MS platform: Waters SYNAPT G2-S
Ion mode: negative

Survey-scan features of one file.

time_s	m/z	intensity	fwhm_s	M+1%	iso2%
584	822.687	2.2e2	48	-	-
584	767.758	2.1e2	48	-	-
584	144.045	1.6e2	41	-	-
589	510.781	5.6e2	53	-	-
589	630.782	5.3e2	72	-	-
589	442.798	5.0e2	88	-	-
589	510.871	4.9e2	93	-	-
589	830.651	4.0e2	48	-	-
589	704.709	3.5e2	44	-	-
589	798.684	3.4e2	60	-	-
589	348.811	3.2e2	28	-	-
589	586.795	2.9e2	28	-	-
589	614.805	2.8e2	20	-	-
589	600.766	2.7e2	17	-	-
589	772.694	2.6e2	43	-	-
589	814.680	2.5e2	56	-	-
589	236.839	2.5e2	40	-	-
589	670.756	2.5e2	17	-	-
589	191.018	1.9e2	28	-	-
589	184.862	1.7e2	40	-	-
593	101.933	1.1e3	152	-	-
593	306.819	9.8e2	57	-	-
593	358.840	9.6e2	68	-	-
593	154.947	5.4e2	61	-	-
593	578.769	4.5e2	65	-	-
593	343.869	3.7e2	35	-	-
593	746.687	3.7e2	36	-	-
593	237.942	3.2e2	40	-	-
593	121.029	2.8e2	44	-	-
593	137.024	2.4e2	136	-	-
593	118.933	2.2e2	53	-	-
593	384.768	1.7e2	25	-	-
598	410.853	9.9e2	48	-	-
598	714.741	6.2e2	52	-	-
598	720.751	5.9e2	52	-	-
598	584.793	4.2e2	45	-	-
598	526.755	3.5e2	53	-	-
598	328.896	2.8e2	52	-	-
598	296.886	2.6e2	96	-	-
601	200.857	1.6e3	81	-	-
601	348.881	9.2e2	48	-	-
601	426.826	6.9e2	68	-	-
601	145.923	6.3e2	96	-	-
601	612.800	3.8e2	36	-	-
601	512.867	3.6e2	25	-	-
601	780.725	3.1e2	53	-	-
601	444.883	3.0e2	80	-	-
601	484.782	2.8e2	36	-	-
601	772.712	1.6e2	23	-	-
604	312.832	4.5e2	56	-	-
604	201.857	4.0e2	93	-	-
604	680.782	3.3e2	85	-	-
604	132.899	2.8e2	40	-	-
604	738.731	2.0e2	28	-	-
609	244.973	3.3e2	153	-	-
613	141.923	4.5e2	64	-	-
613	142.929	3.6e2	43	-	-
613	236.961	3.3e2	40	-	-
613	101.941	3.0e2	116	-	-
613	238.812	2.9e2	96	-	-
613	326.901	2.8e2	41	-	-
613	516.803	2.6e2	36	-	-
617	333.130	1.2e3	28	-	-
617	128.928	9.1e2	144	-	-
617	212.909	7.3e2	113	-	-
617	365.134	4.6e2	36	-	-
617	236.958	3.3e2	108	-	-
617	584.800	3.2e2	36	-	-
617	794.683	3.2e2	56	-	-
617	318.947	2.2e2	73	-	-
621	265.901	7.0e2	213	-	-
621	678.788	6.9e2	88	-	-
621	652.763	3.9e2	32	-	-
621	830.745	3.8e2	20	-	-
621	469.102	3.5e2	33	-	-
621	432.839	3.5e2	61	-	-
621	537.875	2.7e2	84	-	-
621	333.920	2.6e2	32	-	-
621	279.160	2.5e2	45	-	-
621	256.900	2.4e2	89	-	-
621	239.065	2.1e2	69	-	-
621	326.182	1.8e2	99	-	-
626	500.832	1.1e3	25	-	-
626	369.168	7.8e2	12	-	-
626	433.184	3.2e2	56	-	-
626	364.853	2.9e2	93	-	-
626	278.966	2.8e2	162	-	-
626	605.862	2.7e2	61	-	-
626	822.700	2.5e2	32	-	-
626	448.817	2.0e2	120	-	-
626	800.784	1.8e2	33	-	-
629	584.788	8.1e2	16	-	-
629	740.836	4.1e2	32	-	-
629	724.856	2.8e2	76	-	-
629	553.848	2.8e2	53	-	-
629	721.770	2.4e2	23	-	-
629	266.900	1.6e2	63	-	-
633	348.890	9.3e2	48	-	-
633	510.785	4.5e2	23	-	-
633	694.768	4.0e2	60	-	-
